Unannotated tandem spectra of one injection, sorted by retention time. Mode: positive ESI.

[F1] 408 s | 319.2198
115.0660	10
150.8490	6
210.8024	8
242.8543	1
273.1161	9
285.2239	6
316.0137	2
317.1222	6
317.2057	7
319.2229	100

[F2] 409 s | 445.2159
124.9766	9
153.1212	8
168.1185	9
193.0919	15
202.9592	53
220.9725	100
222.9778	12
233.0818	14
235.1298	10
275.9986	12
278.0060	9
285.0962	15
290.2409	9
293.2496	9
296.3252	11
315.0853	58
325.1689	10
333.0968	57
334.0987	12
335.1080	13
343.1777	14
359.2043	11
376.2798	9
379.1475	22
403.1997	9
408.3317	8
419.1613	8
422.9228	11
425.3084	12
442.4009	9
443.2821	44
443.3363	24
443.3850	11
443.4898	10

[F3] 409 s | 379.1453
111.0473	89
120.0618	70
128.0797	79
148.1962	21
257.1213	74
275.0240	77
284.1694	100
297.9824	72
339.1595	55
339.8195	79
341.2042	85
341.2336	40
341.6860	94
342.2123	94
344.2072	32
345.9301	28
346.0930	34
347.2827	19
350.2116	92
360.1858	53
377.2524	70

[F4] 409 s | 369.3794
98.0984	6
105.0705	6
137.1341	7
171.1358	6
178.1957	4
198.1864	4
216.8708	5
217.0496	5
253.1378	5
258.1308	7
271.2510	6
278.0326	7
310.9077	4
311.3008	5
320.6979	6
321.2257	6
324.3241	8
324.9464	5
325.3229	8
327.1979	5
345.2123	7
345.4120	5
346.2152	7
349.2662	4
352.2707	7
362.0505	5
367.1410	6
367.1775	8
367.2593	6
369.3842	100

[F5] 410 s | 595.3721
111.0768	6
142.0575	7
155.0608	10
188.0611	6
231.1171	7
243.1240	6
262.0954	6
273.1229	6
303.1428	9
315.1795	6
331.1688	7
350.2789	6
365.1338	6
383.9401	6
389.2899	6
392.1935	6
442.2586	6
467.2089	8
506.6502	6
509.2759	13
513.4207	8
516.8484	6
517.3056	6
517.3712	66
518.3740	18
519.3709	9
559.3118	8
562.8195	7
564.8281	8
576.2714	6
576.6584	8
578.5767	6
589.3843	6
591.0429	6
593.3287	9
595.3801	100

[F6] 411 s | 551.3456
84.9530	16
111.0411	18
128.0414	13
134.0886	14
151.0423	17
188.1021	21
199.0911	14
205.1195	16
215.0883	27
227.1372	17
272.1764	17
287.1400	16
299.2001	20
336.1314	15
365.1287	14
414.8776	13
420.2055	14
451.3700	14
465.2476	38
466.2371	13
467.2021	16
473.3511	100
474.2868	16
474.3528	22
477.2520	15
489.8481	13
499.9929	16
505.2668	20
516.8214	19
519.3130	17
519.8196	16
520.3267	22
530.3246	16
535.3206	13
545.8605	17
549.3179	20

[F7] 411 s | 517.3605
118.1070	18
125.0947	20
205.0141	15
211.0801	20
227.1282	19
239.0482	20
245.1370	15
246.0817	30
251.1342	21
257.1055	17
257.2044	24
271.2249	20
291.0181	22
293.1407	20
307.3140	20
319.0819	18
324.2043	20
328.2883	23
329.2410	15
367.2883	20
375.1689	28
427.1496	19
465.2578	28
472.0009	14
478.9885	16
479.2020	23
481.3262	17
481.3590	16
482.3529	23
497.2154	35
508.3361	20
514.3696	14
514.6246	19
515.2885	17
515.3605	19
517.3672	100

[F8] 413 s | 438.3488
135.0538	24
135.1185	33
137.1319	27
141.1276	22
144.9745	18
163.2129	22
177.1109	20
211.0888	31
221.1301	19
226.9513	16
257.2205	18
273.0178	26
288.9236	19
300.8654	19
308.1137	34
314.2933	18
315.1870	24
315.2892	5
321.1083	25
330.2206	25
341.2119	20
353.1982	16
371.1550	25
371.1857	18
372.1681	25
377.1687	26
379.8484	7
385.8185	21
391.3309	19
393.3100	20
395.1793	19
397.1799	18
418.3187	23
424.3079	23
436.3267	12
438.3481	100

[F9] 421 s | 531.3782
149.1353	4
188.1019	6
259.1006	4
320.1741	4
320.9438	5
347.3011	4
355.2543	4
368.3072	5
377.2610	4
391.3304	4
392.1933	4
419.1450	5
430.0006	5
445.1679	5
452.7887	4
454.3401	4
469.2413	4
471.3304	3
477.3907	4
481.2603	3
488.9495	4
496.3492	3
497.3163	5
498.3196	5
502.1841	6
503.7106	4
510.3481	3
511.3018	3
512.2969	4
512.4051	3
513.3336	4
516.9974	4
528.6387	6
529.3108	4
529.3523	6
531.3856	100

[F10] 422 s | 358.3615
82.9922	16
98.9717	19
119.0841	19
171.0941	22
220.9375	14
255.2290	21
281.2411	17
297.0451	15
310.3323	17
317.1966	13
318.3710	18
322.3431	15
323.3588	18
330.9404	17
334.2836	18
340.3581	78
341.0240	5
341.2115	16
341.3571	14
342.9675	6
352.9958	7
356.2827	34
356.7377	7
358.3663	100

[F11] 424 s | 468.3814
101.0238	10
133.0921	12
142.0701	12
169.2002	12
170.1947	14
177.1133	18
182.0907	12
184.0809	10
213.2284	11
263.0178	10
280.0676	9
283.1725	11
284.1749	9
290.2648	10
301.2743	29
327.6862	10
332.9423	11
385.1656	11
408.3359	12
425.8383	14
427.1783	10
428.2115	11
431.3351	9
437.2458	12
446.7697	11
449.2595	11
451.3637	100
452.3657	27
453.3568	9
454.3659	12
465.2808	19
465.3246	10
465.7780	20
466.2838	12
466.8088	10
468.3864	39

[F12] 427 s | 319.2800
121.8854	39
133.0912	64
134.0840	47
145.0811	91
151.0973	100
171.2010	46
213.2137	45
260.1431	40
293.8875	51
303.1655	31
317.1224	39
317.3244	41
319.2811	76

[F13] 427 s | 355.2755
113.0785	60
145.1039	62
170.1116	59
249.9591	57
274.2029	100
295.2798	50
296.2842	46
306.6653	53
315.0911	56
331.3005	59
331.8646	22
332.3071	60
337.1429	54
338.2988	44
338.3464	54
353.2224	53
353.2578	46

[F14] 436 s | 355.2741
84.9144	3
111.0599	6
114.8825	9
264.2460	8
277.2200	7
295.2810	9
296.2811	6
309.2182	7
313.2956	21
330.9294	3
331.2994	7
332.3031	5
335.1830	8
336.2113	4
341.7079	10
349.3144	7
352.7414	4
353.2538	6
353.7702	2
355.2784	100

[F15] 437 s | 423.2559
125.9374	55
149.1377	96
183.2095	75
191.1358	60
193.8975	71
227.1219	56
239.1525	60
243.0434	100
251.0109	80
255.2331	89
306.2886	69
311.2585	65
317.1609	60
321.2325	55
339.0822	73
347.2972	69
357.2339	78
366.1900	93
367.3412	75
381.0318	75
384.2321	65
388.0886	100
405.0921	76
407.3426	67
408.1986	78
408.3474	96
414.2448	76
421.2214	96
421.2535	80
421.3113	73
421.3465	76
421.7445	100

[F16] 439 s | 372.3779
171.1905	31
228.2001	25
268.3119	25
280.2605	16
310.3357	28
324.3654	28
325.0216	25
327.3006	24
336.3573	22
342.1938	18
354.3716	100
355.3793	21
367.1201	13
369.3430	17
370.2386	29
370.3076	39

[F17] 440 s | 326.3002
95.0822	81
109.1490	39
111.1166	23
120.0269	100
120.9927	61
124.0062	81
151.1156	84
151.1474	54
160.9323	58
193.1916	74
196.9416	67
197.1986	89
199.9670	33
205.1223	65
209.1556	77
247.2445	61
261.8923	60
265.1330	56
269.1310	95
280.2674	54
285.2677	67
291.2625	65
302.9471	51
307.2668	60
308.3067	86
308.3336	84
309.2612	32
309.2905	88
310.2939	51
324.1755	58

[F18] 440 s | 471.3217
145.0175	11
150.1848	16
191.0342	9
207.1140	9
228.8321	11
255.0351	4
268.1817	11
277.1936	2
299.0038	10
299.1965	9
346.8267	5
347.1678	8
355.0482	4
385.1694	9
396.4184	3
407.4032	11
416.3626	10
423.3528	7
423.8321	8
430.2320	6
434.2086	8
437.2914	7
451.3332	5
455.3591	5
468.4367	12
469.2545	6
469.3882	9
471.3278	100

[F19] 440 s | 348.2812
105.0664	73
156.1805	44
191.0397	43
236.1091	61
266.1451	100
286.2434	56
302.1612	64
305.2170	39
307.2546	50
308.2217	36
331.2592	59
333.2874	56
333.3164	53
334.3165	64
344.7984	27
346.0265	17

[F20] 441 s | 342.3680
105.0358	77
157.0847	32
163.0774	67
165.1484	42
183.1100	42
185.0273	28
275.1726	58
282.2502	39
291.0825	41
291.2693	23
291.2999	9
324.3644	56
325.3630	41
326.3041	35
334.9755	21
339.7719	23
342.3729	100

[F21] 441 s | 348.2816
132.9891	12
163.0780	31
209.1210	16
229.0157	21
238.1042	14
255.1368	18
264.9612	14
289.1399	22
325.9985	18
331.2519	22
346.3375	20
348.2837	100

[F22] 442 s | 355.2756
123.0770	49
127.0949	58
135.8226	13
140.1455	39
190.0287	34
195.1774	39
199.0785	59
272.0580	28
279.0990	39
288.1119	16
295.2811	35
311.2798	39
312.2286	7
313.2979	56
326.6709	75
331.3103	100
333.2982	22
336.1494	53
338.3462	33
351.7367	12
353.1941	49
353.2689	52
353.3063	59

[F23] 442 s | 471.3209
114.9316	19
118.9217	25
147.0837	23
149.0066	28
167.1058	20
169.0281	19
220.0007	22
221.8230	12
222.1700	9
225.1705	17
226.9091	18
231.1169	9
233.8178	7
301.2519	18
315.2146	17
326.9479	18
379.3362	17
413.2209	13
425.9819	21
427.2069	24
439.3415	15
451.2527	22
451.3373	12
453.3692	21
468.4355	18
468.8147	25
469.3130	32
469.5476	20
471.3271	100

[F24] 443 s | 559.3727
257.1343	6
269.2455	6
290.0784	5
331.1616	5
345.3199	6
356.9072	5
384.2873	5
386.6594	6
414.2495	4
415.2669	6
421.2017	6
427.2019	6
429.2584	5
436.9920	6
450.3487	5
455.3354	8
467.3466	4
475.2757	5
495.9728	4
497.3612	5
499.3473	4
537.9653	7
538.4594	5
550.0865	6
556.4430	5
556.8809	5
556.9185	6
557.4071	6
559.3808	100

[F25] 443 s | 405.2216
84.8723	10
194.0225	8
197.0339	9
203.9155	4
231.1716	3
250.3149	14
259.2386	9
285.1737	9
291.7010	6
293.0419	7
325.1727	14
325.2711	100
325.8478	4
326.2803	10
326.3582	10
327.2829	9
327.9170	5
330.0397	3
363.1992	6
367.2426	8
385.3103	6
387.3211	10
403.1361	6
403.2161	9
403.2440	10
403.2880	11

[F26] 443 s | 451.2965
99.0470	14
123.0793	20
127.1624	12
136.1012	15
144.8283	10
165.0743	11
228.9587	16
289.7327	20
293.1373	10
309.1294	13
327.2829	17
336.2811	12
337.1138	14
337.2600	13
342.3083	16
342.6877	11
359.1707	11
363.2637	9
374.2366	17
375.2499	12
385.2517	10
386.2720	13
393.2072	13
405.1648	14
412.3356	10
413.2212	18
413.2900	15
413.3345	12
414.3474	15
430.2859	14
431.3393	21
431.3683	16
432.3320	14
437.4124	16
449.2826	25
451.3026	100

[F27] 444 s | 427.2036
107.0898	4
129.0547	4
142.9375	3
144.0246	4
161.0991	4
185.1520	5
195.0358	6
225.1080	4
236.1613	4
245.0401	4
245.0992	4
247.2353	5
265.2596	6
273.0256	5
283.2649	5
311.2871	6
319.1959	4
334.7281	4
347.2682	4
356.9036	4
378.8444	5
379.0885	5
385.1665	4
386.1665	5
387.2193	4
394.3290	5
409.2577	4
411.3084	11
412.3115	4
414.2334	5
424.3530	5
425.1160	4
425.2140	3
425.2791	12
425.3705	5
427.2091	100

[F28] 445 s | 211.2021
109.1012	100
149.1306	59
179.1431	36

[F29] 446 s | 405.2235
129.0522	20
139.0968	29
246.9131	23
271.2474	24
290.1700	32
293.8365	16
301.3075	5
323.2125	19
325.2712	100
326.1067	9
326.2773	30
327.2795	15
327.7477	13
335.2454	21
348.7126	14
385.2989	23
386.3175	15
403.0963	25
403.2442	23
403.2842	18
405.2270	15

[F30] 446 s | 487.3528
109.0721	9
122.1031	11
152.1574	8
155.8624	7
159.1145	11
178.1003	6
216.1828	8
255.2261	3
299.1968	6
307.2130	4
310.2100	8
325.2446	8
352.3272	7
354.3513	6
355.3261	9
358.2887	5
369.3474	6
376.1953	6
377.2809	6
427.2033	11
431.2444	7
440.2687	7
440.5026	6
476.5133	9
477.7437	4
478.7318	9
482.7030	5
485.1218	12
485.2733	7
485.3084	3
485.3391	6
485.7820	7
487.3570	100

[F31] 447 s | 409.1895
98.0570	60
136.9337	55
185.1329	47
190.1796	16
243.0499	17
249.8521	55
271.9366	49
302.8605	59
308.2999	100
315.3879	28
322.3255	57
325.0326	53
325.2659	28
329.8624	51
335.3399	41
349.6682	58
365.6803	16
371.8645	23
373.2822	58
381.2109	27
391.7718	59
405.4051	39
405.8019	52
405.8941	18
407.2278	47
407.2707	29

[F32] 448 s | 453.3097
155.1078	20
158.9613	18
169.1938	18
205.0169	14
208.1034	20
211.1523	12
223.1650	12
235.1009	22
289.2212	11
307.2337	17
317.9665	17
320.8656	15
368.7047	23
372.3137	20
373.1091	25
379.3905	21
384.2911	22
391.0590	13
407.2627	15
409.2010	25
410.2082	17
411.2163	17
415.2222	20
433.3422	20
436.3264	17
442.5222	10
450.2725	28
450.3316	17
451.1979	24
451.2485	22
451.3020	100

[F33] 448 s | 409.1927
111.0472	4
152.9709	8
172.0979	6
186.7938	6
215.1768	6
240.2464	6
252.1980	6
279.2384	4
308.2966	5
309.7679	4
312.2671	3
331.2444	6
331.2951	3
343.2106	3
345.2158	4
348.2697	5
353.3509	6
381.3427	6
382.2255	5
385.2354	6
387.0894	9
392.2245	5
392.3782	4
393.3842	7
399.8373	7
402.3087	7
403.4193	3
404.2633	5
407.2502	6
409.1981	100

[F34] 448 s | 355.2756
109.0990	6
123.0107	1
135.0512	3
207.9023	6
225.0778	5
236.1303	4
260.3065	5
269.2549	5
275.2582	5
295.2937	5
307.2647	6
307.6975	7
314.2830	6
331.3044	4
332.3030	4
333.2979	6
333.3924	1
336.2404	5
353.2050	5
353.2686	4
353.3210	5
355.2805	100

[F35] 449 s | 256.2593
117.0881	25
135.1090	7
145.1780	17
192.9120	19
193.2481	2
224.1918	17
234.0551	4
240.3051	19
254.0473	20
256.2623	100

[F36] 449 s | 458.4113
161.1367	16
185.1164	11
194.0804	12
206.2096	6
297.2816	11
323.2441	16
325.1292	8
327.2968	9
328.2337	14
339.3196	26
340.2340	14
340.3357	12
341.3253	12
383.2846	9
411.3373	4
415.3069	12
415.3596	10
415.7451	4
416.2525	10
418.1470	12
421.1888	8
421.3318	10
433.2506	8
438.4738	11
439.3287	9
439.4246	9
440.3263	11
441.3251	10
455.2185	12
456.2173	9
456.2766	12
456.3318	12
458.4169	100

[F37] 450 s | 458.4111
124.0838	73
125.1302	64
134.8548	30
155.1772	70
207.0653	47
213.1206	92
238.8481	55
249.1823	30
253.0682	52
270.2456	36
279.2719	80
282.2869	42
283.1135	64
285.2407	56
293.2666	52
326.2932	56
328.2196	67
339.3192	100
340.3177	80
397.3342	18
415.2504	56
421.1442	59
423.5084	27
439.3499	44
441.3380	70
443.3557	15
456.2472	61
456.3322	41
456.3875	61
456.4215	52

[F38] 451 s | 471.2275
113.1272	62
130.0538	88
142.9402	100
143.0874	74
144.9294	62
159.0642	62
171.0917	60
204.1003	76
210.1125	68
263.1211	96
291.2694	76
303.2175	60
304.9112	80
311.1922	68
327.2829	74
330.2675	80
330.7488	70
333.3565	92
348.2665	76
378.2169	94
388.2460	58
391.2764	86
393.1914	80
411.3217	68
419.4021	88
420.9076	84
427.3636	80
446.2466	64
451.3124	72
454.4169	78
468.6642	88
469.3194	66

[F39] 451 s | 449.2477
144.0795	9
150.0215	5
165.0718	8
210.9847	7
216.0919	7
222.1316	6
233.1544	5
240.0802	9
252.8847	8
254.1429	9
270.9955	7
273.0933	9
294.3483	6
306.3343	7
323.2661	5
342.2383	6
349.2739	7
366.4229	7
369.1369	7
369.2554	7
369.2985	100
369.8332	6
370.3045	36
370.3539	6
371.3505	6
379.3131	6
395.3334	6
398.9429	6
409.1962	9
409.3220	7
410.2003	6
412.2628	5
415.3237	6
435.3542	8
447.2896	7

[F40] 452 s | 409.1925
129.0796	22
146.9993	19
237.1624	20
273.2611	12
286.1762	15
287.8048	10
302.1060	22
306.0592	20
311.2729	14
323.2768	7
325.2014	16
353.2878	14
359.2499	12
392.2408	9
394.3486	14
407.1945	16
407.2466	20
407.2909	9
409.1939	100

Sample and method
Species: Homo sapiens
Instrument: maXis
Preparation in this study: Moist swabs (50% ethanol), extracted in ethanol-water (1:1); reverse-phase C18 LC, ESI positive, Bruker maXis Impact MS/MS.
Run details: material: skin swab; method: electrospray ionization (positive), C18 reverse phase, maXis Impact; clinical group: healthy; extract: ethanol-water (1:1)
Title: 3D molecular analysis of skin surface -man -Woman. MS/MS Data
